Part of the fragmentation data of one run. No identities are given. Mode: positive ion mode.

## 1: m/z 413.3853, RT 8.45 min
mz,Height
411.3588,270
397.3722,114
396.3721,257
395.3663,999
353.3158,109
301.1440,112
297.2639,138
283.2374,109
259.2012,130
227.1824,109
218.1647,99
187.1496,166
177.1256,280
173.1321,132
163.1146,93
147.1185,130
143.0854,163
133.1027,119
131.0825,132
119.0846,135
105.0692,153
95.0878,130

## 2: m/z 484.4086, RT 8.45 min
mz,Height
482.4182,85
466.3957,97
462.1161,85
456.4023,97
446.2398,97
313.9435,81
278.1991,81
229.0815,89
212.1370,349
211.1324,999
194.1223,120
193.1232,213
189.1128,93
183.0997,89
175.1492,97
175.1111,279
165.1294,93
163.0714,81
142.1095,85
133.1033,132
109.0628,85
99.0309,85

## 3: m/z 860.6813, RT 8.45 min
mz,Height
857.2963,636
856.7084,999
856.4435,636
779.5511,636
776.5244,575
730.5315,605
549.3620,726
548.3940,726
534.4966,666
521.3869,666
516.3631,696
491.4384,756
491.3811,726
437.3553,666
423.2178,575
395.3787,666
393.2901,696
393.2625,666
264.2707,575
211.0927,787
173.1185,605
109.1002,636

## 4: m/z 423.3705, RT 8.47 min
mz,Height
339.2686,341
328.2705,263
327.2688,999
271.2399,140
259.2046,235
220.1772,138
219.1752,243
217.1949,286
205.1926,207
205.1597,136
177.1626,132
149.1315,211
147.1155,128
145.1006,146
137.1334,176
133.0986,116
123.1180,116
121.1000,201
119.0877,217
109.1005,219
107.0852,253
105.0694,116

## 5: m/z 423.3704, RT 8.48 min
mz,Height
340.2660,153
339.2637,252
337.1125,181
328.2723,270
327.2668,999
259.2056,146
241.1984,135
219.1739,274
217.1928,167
205.1947,142
205.1572,171
175.1477,164
163.1467,206
161.1305,210
145.1029,124
135.1190,121
133.1003,217
121.1020,277
109.1003,260
107.0862,274
95.0866,146
91.0518,132

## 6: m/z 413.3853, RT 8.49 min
mz,Height
411.3635,235
396.3730,698
395.3658,999
302.1458,323
301.1378,264
273.2197,250
241.2027,272
234.1986,206
201.1626,338
189.0145,242
179.1424,220
177.1256,286
163.1096,206
159.1168,345
145.1025,301
143.0858,323
133.1019,316
131.0833,257
119.0873,272
117.0678,235
109.1012,264
91.0541,198

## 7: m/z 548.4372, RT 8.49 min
mz,Height
542.8890,172
542.3917,496
541.4202,85
540.9189,345
540.4158,686
539.9128,999
388.2751,77
327.7628,68
295.2297,215
291.2171,93
289.2394,77
277.2127,79
272.1980,60
269.7157,234
243.1759,97
233.1768,151
231.2001,72
214.1594,64
175.1333,141
173.1523,242
117.0914,161
115.1124,298

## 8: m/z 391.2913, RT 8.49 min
mz,Height
389.2978,53
389.1804,50
377.3172,103
349.9891,76
348.3210,63
301.2859,80
255.2225,46
251.0465,70
247.2460,80
211.1563,76
207.0651,66
187.8736,73
167.0347,193
157.1022,90
152.0963,76
150.0220,70
149.0237,999
147.1160,73
135.1134,63
121.0293,156

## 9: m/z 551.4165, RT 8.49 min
mz,Height
549.4283,512
548.9294,889
548.4249,999
543.4007,353
542.8949,540
542.3950,808
540.9145,159
540.4175,734
539.9097,367
310.7320,148
301.7209,169
299.2406,258
298.7373,251
289.2457,155
272.1971,360
269.7191,155
243.1773,148
233.1766,272
231.1940,279
185.1353,155
173.1558,314
115.1110,423

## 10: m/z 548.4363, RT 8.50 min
mz,Height
542.8930,239
542.3919,390
541.9158,125
541.4127,86
540.9124,198
540.4150,873
539.9145,999
405.3191,101
356.7735,92
301.2162,107
298.7394,126
295.2248,119
270.2203,117
269.7183,96
243.1745,129
233.1727,125
231.1940,107
214.1521,101
174.1575,78
173.1539,555
117.0902,239
115.1121,239

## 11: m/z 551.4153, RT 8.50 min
mz,Height
549.4299,626
548.9280,999
548.4268,845
543.3911,360
542.8903,650
542.3918,780
540.9139,313
540.4169,692
539.9146,626
330.2364,228
298.7354,181
295.2262,220
291.2135,156
272.2004,143
270.2207,154
269.7160,236
231.1929,214
175.1365,156
174.1543,154
173.1531,590
117.0903,233
115.1108,159

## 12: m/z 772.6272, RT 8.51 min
mz,Height
770.5927,661
757.5942,757
756.5851,661
755.5884,999
755.4120,322
475.3355,322
469.3250,322
461.3518,338
445.2581,435
431.3392,338
365.1382,500
355.2349,725
343.1199,371
341.1854,355
271.2396,322
255.9819,371
239.1754,355
232.9347,322
206.8908,338
182.1166,403
167.0950,322
161.1163,435

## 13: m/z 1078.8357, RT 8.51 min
mz,Height
1062.7778,416
1061.7765,749
794.0870,527
698.2665,583
461.3348,527
415.2191,555
405.3124,583
366.1321,583
347.2831,666
341.2919,555
337.1101,610
291.2152,583
242.8578,527
233.1775,804
231.1912,999
181.1062,555
173.1508,555
164.1015,583
115.1121,638

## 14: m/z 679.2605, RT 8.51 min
mz,Height
653.9770,36
383.3235,39
367.1393,67
366.1930,38
366.1404,267
365.1354,999
359.7724,38
339.0807,36
338.1078,199
337.1054,491
327.7648,41
319.2326,39
309.2060,38
267.2237,41
265.0926,56
249.1632,39
200.1235,42
184.8860,41
152.0989,47
119.0793,35
117.0916,45
101.0657,42

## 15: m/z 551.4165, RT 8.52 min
mz,Height
549.4255,402
548.9287,999
548.4254,867
543.3966,145
542.8921,434
542.3901,597
541.4207,141
540.9148,411
540.4163,907
539.9138,667
301.2158,126
298.7426,107
289.2351,107
272.1970,181
241.1995,139
233.1761,288
231.1947,303
175.1341,109
174.1555,121
173.1538,418
117.0909,119
115.1112,339

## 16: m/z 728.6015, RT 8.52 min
mz,Height
726.0786,207
712.5576,693
711.5602,999
663.6628,198
663.4528,198
661.4468,207
638.9529,234
473.4170,198
459.2744,378
413.2669,252
365.1357,252
338.1057,234
337.1069,909
323.2843,198
291.8567,207
249.1101,198
243.1707,189
228.1288,189
227.1252,189
209.1130,198
185.1124,189
133.0874,297

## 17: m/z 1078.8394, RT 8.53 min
mz,Height
1063.7833,432
1061.8070,318
674.9016,477
611.9004,432
517.3399,432
455.2497,432
435.3289,432
423.3450,613
406.3096,432
381.9972,432
289.2386,409
234.1743,523
233.0773,432
231.1992,523
191.0263,545
174.1645,681
173.1499,999
141.1135,500
117.0874,545
115.1249,568
115.0801,477
106.0730,545

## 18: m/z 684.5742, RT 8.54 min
mz,Height
679.4748,121
669.5378,171
668.5376,349
667.5344,999
415.2562,175
397.2445,104
368.1355,125
367.1383,221
365.1454,133
342.3539,104
341.3388,204
341.3026,112
339.1055,158
309.1907,137
301.2202,125
245.1433,104
241.1965,104
177.1055,112
173.1577,116
166.1273,104
133.0870,266
101.0613,112

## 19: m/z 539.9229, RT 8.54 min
mz,Height
538.3721,193
537.3769,386
529.2968,165
429.2779,204
405.3143,199
357.2812,221
350.2643,227
337.1025,199
309.2266,193
298.7380,170
272.1917,193
270.2204,307
269.7194,238
243.1729,465
233.1747,182
231.1942,346
214.1530,289
185.1339,170
173.1532,999
145.1259,165
117.0886,182
115.1127,761

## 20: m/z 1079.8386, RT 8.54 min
mz,Height
1079.8281,999
1078.0707,82
1077.7954,55
1076.7931,58
666.7801,69
664.7178,65
637.4205,79
610.9412,65
482.3876,93
465.3441,55
339.3220,65
302.8270,69
243.9400,65
231.1957,69
231.1022,82
173.1524,65
115.1141,103

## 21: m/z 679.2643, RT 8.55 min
mz,Height
570.9183,33
455.2367,33
452.2703,35
431.7848,33
384.1449,35
367.1445,50
366.1389,285
365.1372,999
364.1674,38
353.2325,35
338.1082,68
337.1041,536
299.7314,41
291.2081,32
283.2615,33
272.1996,30
269.7181,38
243.2108,30
243.1736,36
233.1773,32
231.1143,36
141.1158,30

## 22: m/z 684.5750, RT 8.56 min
mz,Height
682.4581,141
668.5357,589
667.5355,999
623.5034,137
491.4120,196
416.2664,119
415.2561,310
407.3697,155
385.3698,301
367.1354,128
366.1389,155
365.1350,183
346.1017,119
309.1917,114
301.9073,123
290.2317,119
245.1399,173
236.1651,114
233.1560,119
177.1118,128
135.1180,114
133.0882,132

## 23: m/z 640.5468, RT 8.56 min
mz,Height
625.5175,459
623.5046,999
485.3572,260
385.3695,350
371.2281,489
341.3375,240
325.1851,240
321.2531,270
309.1904,370
302.2010,250
243.1775,270
241.1965,260
240.0985,260
229.1272,240
221.1941,280
221.1408,330
215.1796,260
187.1548,240
177.1092,250
175.1097,240
162.1193,260
130.0972,240

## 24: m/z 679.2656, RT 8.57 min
mz,Height
677.4614,33
619.4182,25
578.8986,27
472.4221,25
450.2050,22
386.8150,22
383.1435,23
367.7580,28
367.1393,27
366.1385,224
365.1352,999
339.1082,35
338.1071,122
337.1049,291
270.1271,21
235.1915,21
181.0902,28
177.1361,24
149.1316,25
141.1089,27
122.8886,24
117.0936,24

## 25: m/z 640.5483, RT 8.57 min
mz,Height
625.5212,191
624.5137,494
623.5106,999
608.4278,68
580.5121,94
473.4341,89
458.4052,68
423.3447,76
385.3725,81
371.2304,295
341.3404,170
325.2016,68
314.8319,68
314.2854,63
297.3130,99
265.1663,65
255.2061,65
233.1743,68
221.1378,86
181.1893,65
177.1131,186
133.0841,99

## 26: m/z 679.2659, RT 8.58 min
mz,Height
665.4102,43
635.4595,45
479.7974,43
453.8278,53
366.1411,275
365.1357,999
357.7761,57
340.9612,43
338.1438,47
338.1050,118
337.1046,962
321.2354,55
302.2046,47
298.7375,57
296.1520,55
271.2296,43
264.2708,43
244.7824,51
239.8367,51
225.0371,41
189.0199,45
155.1025,49

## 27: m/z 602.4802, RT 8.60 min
mz,Height
599.4651,500
586.4958,523
583.4506,856
569.4416,690
475.3738,475
425.3513,523
377.2010,547
365.1376,904
338.1010,642
329.2093,594
317.8340,547
317.1963,452
300.1272,452
289.9810,618
275.0542,594
272.2650,452
261.1027,452
231.0749,475
209.0897,475
177.1149,999
128.0754,475
117.0892,523

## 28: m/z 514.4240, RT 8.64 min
mz,Height
499.0841,400
482.3991,418
475.3392,363
471.7913,363
435.3450,363
406.2531,490
394.3276,418
340.3921,400
287.1844,381
260.2330,363
221.1556,400
216.1197,400
209.1128,363
205.1212,345
177.0910,999
133.1010,381
127.0739,400
123.0385,381
117.9838,345
109.1023,345
105.0759,418
95.0861,363

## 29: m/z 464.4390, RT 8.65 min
mz,Height
461.3522,37
451.5220,37
449.4076,90
448.4095,264
447.4032,999
445.3832,44
403.3796,44
371.3429,37
365.1392,42
342.3550,72
341.3409,70
239.1546,39
197.2283,37
196.1248,116
195.1236,246
191.1085,39
177.1134,64
151.9785,37
151.0981,77
147.1159,39
133.0859,94
109.1022,40

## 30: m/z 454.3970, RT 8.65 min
mz,Height
452.3524,112
451.3741,82
439.3920,76
438.3813,92
437.3799,214
436.3780,999
435.3242,66
406.3636,99
319.1717,69
231.1383,76
210.1468,99
196.1296,122
183.1508,73
181.1195,73
179.1023,69
142.1070,76
134.0983,66
133.0964,73
109.0628,66
106.0585,76
105.0721,69
91.0545,135

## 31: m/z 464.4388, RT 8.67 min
mz,Height
461.3560,54
449.4095,101
448.4077,320
447.4034,999
445.3919,78
423.3611,64
341.3346,78
313.8731,59
263.8572,52
242.8466,52
227.2376,52
209.1330,73
195.1219,271
183.2101,59
177.1109,49
161.1198,59
141.1158,54
133.0859,200
125.1359,54
107.0725,49
106.0729,64
105.0699,54

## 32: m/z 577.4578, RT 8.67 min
mz,Height
571.9178,127
571.4146,433
570.4355,263
569.9333,220
569.4340,563
568.9329,999
560.4946,113
405.3151,173
357.2911,133
337.1048,313
330.2327,123
299.2394,127
298.7397,270
269.7174,133
261.1118,140
243.1787,156
231.1961,256
175.1334,180
173.1525,520
159.1372,133
117.0901,226
115.1114,270

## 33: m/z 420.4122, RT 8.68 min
mz,Height
404.3807,341
403.3788,929
401.2236,77
386.3577,70
359.3686,74
338.1108,88
337.1034,74
327.2644,77
253.1837,81
198.9634,77
188.1189,91
187.0052,88
182.2023,88
161.1223,81
159.1169,81
153.1279,74
152.0990,88
151.0960,999
149.0225,70
133.0854,274
113.0965,70
99.0448,74

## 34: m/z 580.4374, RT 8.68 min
mz,Height
578.4489,603
577.9478,999
577.4459,761
572.4100,143
571.9066,309
571.4102,224
570.4392,141
569.9373,211
569.4351,405
568.9312,418
359.2579,92
327.7645,75
301.2214,77
272.7006,75
272.1901,117
270.2219,109
241.2014,94
233.1725,104
231.1941,141
214.1549,81
173.1538,237
115.1116,239

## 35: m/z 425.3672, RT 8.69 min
mz,Height
423.3455,902
406.3496,488
405.3363,463
366.1518,658
365.1245,926
344.2107,488
341.0971,561
338.1132,756
309.1814,463
287.9771,463
285.1499,561
255.2125,999
255.1649,536
239.2460,634
234.0435,683
175.1019,561
148.1403,609
135.1250,926
126.9709,488
117.0700,488
109.1024,512
93.0672,512

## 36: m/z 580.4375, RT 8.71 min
mz,Height
578.4493,764
577.9487,999
577.4467,829
572.4136,87
571.9148,246
571.4122,315
570.4417,123
569.9404,204
569.4367,392
568.9336,381
301.2159,79
298.7385,96
289.2345,83
272.1969,99
270.2193,55
269.7202,67
243.1754,114
233.1715,70
231.1960,184
173.1531,336
117.0906,107
115.1117,133

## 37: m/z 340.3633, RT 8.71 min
mz,Height
338.8315,75
338.3413,111
338.1091,982
337.1011,102
320.8650,79
301.1583,88
269.8724,65
230.9935,65
224.8851,69
211.9372,62
185.8841,75
185.1313,65
163.0761,999
105.0337,370

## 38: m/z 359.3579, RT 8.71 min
mz,Height
312.9369,37
299.1432,37
164.0782,221
163.0758,999
111.1156,37
107.9652,34
107.0705,36
106.0361,58
105.0340,381
104.9823,32

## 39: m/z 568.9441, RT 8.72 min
mz,Height
568.9359,999
560.4191,116
549.4922,122
356.7821,184
327.7597,133
299.2450,190
298.7422,306
289.2345,209
272.1971,141
270.2203,125
269.7188,470
264.2675,113
243.1743,351
241.1984,133
233.1747,238
231.1944,583
214.1527,286
175.1308,351
174.1540,161
173.1536,991
117.0919,255
115.1111,504

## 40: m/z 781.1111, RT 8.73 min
mz,Height
779.5814,144
778.6259,203
778.4206,161
772.5761,138
771.0272,138
734.6970,138
726.4640,179
473.3043,161
439.1993,150
437.1725,150
381.1154,144
371.2436,138
366.1360,502
365.1347,999
339.1133,144
337.1021,227
323.2555,138
233.1702,138
231.1943,245
173.1551,251
133.0827,161
117.0871,215

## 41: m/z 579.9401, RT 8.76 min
mz,Height
577.9487,966
577.4456,999
576.9453,115
571.9141,219
571.4121,235
570.4357,140
569.9299,302
569.4378,399
568.9351,666
561.5118,136
560.5050,153
298.7371,77
295.2248,82
269.7188,102
260.2364,81
233.1764,100
231.1960,120
214.1530,103
175.1295,64
173.1518,268
117.0904,64
115.1122,125

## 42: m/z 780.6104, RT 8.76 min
mz,Height
777.5458,48
777.1620,47
772.5770,67
771.7562,37
698.3606,37
637.4960,38
633.7566,37
477.3312,38
449.3197,38
445.3207,52
366.1404,77
365.1353,999
337.1035,97
335.1888,38
269.7320,47
256.2363,40
233.1782,37
231.2006,67
175.1312,55
173.1558,58
117.0928,77
115.1141,70

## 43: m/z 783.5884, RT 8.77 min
mz,Height
781.7637,63
781.5911,227
781.5294,63
781.3912,73
781.0906,663
780.5905,349
688.2047,66
618.5060,66
505.3381,58
483.3708,63
367.1445,58
366.1381,219
365.1351,999
337.1064,115
256.2394,66
251.1930,63
233.1733,90
174.1569,93
173.1540,80
117.0932,105
115.1088,151
115.0812,58

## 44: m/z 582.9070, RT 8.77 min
mz,Height
582.9032,993
581.3977,186
580.9250,482
580.4282,999
579.9258,854
579.4032,101
573.4137,88
572.4115,110
571.9053,136
571.4092,265
563.3795,88
561.5015,95
505.3357,98
447.3148,91
337.1031,98
302.2219,91
261.2445,145
243.1873,95
214.1688,101
208.1709,91
186.1390,98
173.1543,129

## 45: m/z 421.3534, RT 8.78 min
mz,Height
419.3369,141
403.3242,109
374.8303,88
337.0996,204
275.1654,123
270.2416,102
218.1634,281
217.1573,999
195.1247,123
193.1572,200
184.8851,88
171.1370,162
165.9224,84
156.0896,88
149.0224,436
143.0901,88
141.1150,158
135.1157,127
127.1476,204
121.1077,98
119.0855,148
103.0579,91

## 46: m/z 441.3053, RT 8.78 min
mz,Height
439.5169,666
439.3494,817
439.2869,606
427.3715,575
423.3649,394
417.3120,575
397.1400,606
345.2837,545
339.2708,999
315.0225,636
307.8926,666
307.2596,606
242.8514,666
239.2430,575
233.1864,636
223.1442,787
203.1811,575
190.8985,454
189.1238,666
131.0856,575
119.0879,606

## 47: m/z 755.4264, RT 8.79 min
mz,Height
753.0472,80
677.4708,74
615.3871,74
503.5093,74
442.2882,62
385.2604,71
366.1470,102
365.1371,92
345.2036,77
339.2415,74
339.1243,65
339.0987,68
338.1027,225
337.1047,999
333.2261,83
308.2556,62
295.1743,65
247.1710,89
245.0282,62
233.1804,65
200.1374,71
196.1187,71

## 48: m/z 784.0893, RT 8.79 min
mz,Height
782.0995,165
781.5953,383
781.0982,577
780.9774,66
780.5909,304
772.5739,61
772.0490,48
499.2710,47
371.2380,104
367.1394,93
366.1388,215
365.1342,999
338.1046,66
337.1018,107
327.7574,47
301.2203,48
247.1304,48
174.1613,45
173.1537,244
117.0939,124
115.1114,100
101.0934,47

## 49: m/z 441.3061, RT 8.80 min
mz,Height
439.5026,273
439.4098,285
439.3517,247
438.4988,999
438.4332,454
421.3484,441
417.0847,247
407.3522,260
355.0062,298
313.2677,311
270.2319,311
264.0220,285
221.1437,298
217.1953,506
216.1930,273
203.1216,298
200.8638,273
182.1648,273
175.0125,247
134.1008,285
131.0902,298

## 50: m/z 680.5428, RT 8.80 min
mz,Height
678.4864,41
663.4536,60
473.2958,33
440.2116,44
423.3285,36
384.1413,36
368.1434,40
366.1375,333
365.1352,999
339.1061,56
338.1074,57
337.1040,447
273.1979,33
272.6953,34
270.9809,34
261.1075,78
231.1900,40
227.2000,67
199.1703,105
174.1613,36
173.1546,64
115.1144,34

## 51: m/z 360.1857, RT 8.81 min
mz,Height
358.3745,30
308.1893,25
245.9036,29
245.2337,27
231.0298,37
227.1089,29
221.1174,35
165.0809,30
164.0771,110
163.0762,999
162.9954,29
106.0361,85
105.0340,369

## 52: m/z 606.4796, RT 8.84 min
mz,Height
600.9299,389
600.4321,898
597.9553,999
592.8935,406
587.4307,440
573.0345,389
562.2060,372
533.3942,372
463.3351,389
366.1418,491
365.1384,796
356.7764,406
312.2338,356
289.2451,372
261.1120,356
233.1686,406
231.1990,559
211.1159,406
184.8905,372
173.1521,660
153.0910,372
117.0919,728

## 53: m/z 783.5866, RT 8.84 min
mz,Height
781.5955,392
781.4530,39
781.0936,502
780.8661,34
780.5927,511
780.3745,38
779.8987,45
775.1622,35
667.4941,34
545.3737,35
482.3727,36
455.3176,39
367.1405,44
366.1387,177
365.1355,999
337.1055,38
231.1990,60
173.1537,128
117.0893,65
116.0568,38
115.1117,148
115.0751,34

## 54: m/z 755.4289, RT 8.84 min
mz,Height
751.5201,72
702.7758,92
691.9737,78
687.5080,75
627.4456,78
589.4902,85
485.2873,72
408.3639,89
365.8009,99
365.1307,126
339.1034,92
338.1103,293
337.7454,72
337.1045,999
327.1781,75
273.1419,99
231.1927,75
224.8850,89
203.0733,89
197.1335,78
180.9939,78
174.1586,75

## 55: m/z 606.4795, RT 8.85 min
mz,Height
603.9239,144
603.4468,183
603.3581,144
601.9370,183
601.4337,163
600.9373,231
600.4293,447
599.4486,173
598.9567,365
598.4589,999
597.9548,591
366.1451,168
365.1390,159
337.1029,149
298.7397,231
272.1977,207
269.7175,226
231.1933,427
185.1365,144
175.1314,207
173.1535,399
115.1119,221

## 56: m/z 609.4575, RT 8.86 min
mz,Height
607.4745,797
607.4152,98
606.9680,829
606.4658,999
601.4330,107
600.4294,309
599.4636,137
598.9601,226
598.4520,535
597.9555,271
425.3779,119
424.3632,214
423.3613,928
295.2294,128
277.2150,122
269.7155,146
241.2015,107
233.1759,119
231.1935,116
175.1333,229
173.1552,342
117.0916,321

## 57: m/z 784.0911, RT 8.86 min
mz,Height
782.0933,296
781.5944,388
781.5110,49
781.0980,450
780.5908,480
776.1031,41
772.5733,130
471.3420,58
442.3018,60
387.2703,41
369.2731,45
367.1409,72
366.1389,252
365.1353,999
298.7470,37
233.1739,53
231.1954,60
175.1290,54
173.1554,112
157.1163,39
117.0922,62
115.1132,70

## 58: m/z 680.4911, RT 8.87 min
mz,Height
665.4622,55
664.4579,237
663.4518,481
496.2698,61
495.2648,180
440.2001,59
439.2058,248
383.1398,254
367.1380,102
366.1374,268
365.1353,999
342.2471,65
338.1509,53
338.1105,82
337.1028,422
329.0849,72
327.0740,127
261.1081,174
243.9772,53
243.1736,61
212.1802,53
115.1098,57

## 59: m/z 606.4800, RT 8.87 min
mz,Height
601.4397,68
600.9343,165
600.4320,299
599.9575,100
599.4548,91
598.9581,377
598.4554,700
597.9542,999
414.8216,67
371.2381,65
365.1313,81
359.2667,78
298.7387,108
289.2383,86
270.2238,73
269.7179,91
241.2037,86
233.1749,72
231.1948,97
173.1530,374
117.0931,119
115.1135,188

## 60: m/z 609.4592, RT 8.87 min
mz,Height
607.4662,422
606.9671,999
606.4678,660
601.4348,56
600.9326,113
600.4268,181
599.4548,72
598.9589,179
598.4564,465
597.9567,338
424.3671,180
423.3603,414
369.2625,79
330.2311,59
298.7369,79
270.2229,74
269.7181,115
243.1773,67
231.1941,112
175.1336,77
174.1579,77
173.1535,145

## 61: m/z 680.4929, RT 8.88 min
mz,Height
665.4614,96
664.4549,329
663.4509,604
607.3975,76
496.2671,45
495.2633,133
481.8636,44
440.2083,65
439.2038,304
384.1419,65
383.1401,435
366.1394,235
365.1351,999
338.1098,148
337.1037,442
328.0796,62
327.0763,141
307.1116,64
261.1103,50
251.0464,114
214.1541,44
185.1276,50

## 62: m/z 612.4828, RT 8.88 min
mz,Height
609.9493,402
609.4416,490
608.9409,456
603.3995,179
561.3845,170
544.3810,184
487.3134,238
429.2852,170
424.3643,262
423.3618,999
347.2797,170
291.2215,199
272.1997,175
243.1740,291
233.1741,301
232.1996,194
231.1940,334
214.1573,679
185.1331,204
173.1521,514
133.0987,194
115.1117,485

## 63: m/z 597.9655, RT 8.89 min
mz,Height
560.5068,223
405.3208,291
365.7779,302
356.7749,245
347.2796,297
329.2563,251
327.7571,348
301.2144,291
299.2431,337
298.7349,274
269.7180,576
251.1847,188
243.1828,280
233.1715,491
231.1962,508
214.1528,451
175.1299,348
174.1579,274
173.1537,999
141.1144,399
117.0915,331
115.1119,348

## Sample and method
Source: Homo sapiens
Instrument: maXis
Preparation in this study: Skin swab extracts analysed by LC-MS/MS on a Bruker maXis qTOF; reference samples (standards, microbial cultures) run in the same way.
Material: skin swab
Study: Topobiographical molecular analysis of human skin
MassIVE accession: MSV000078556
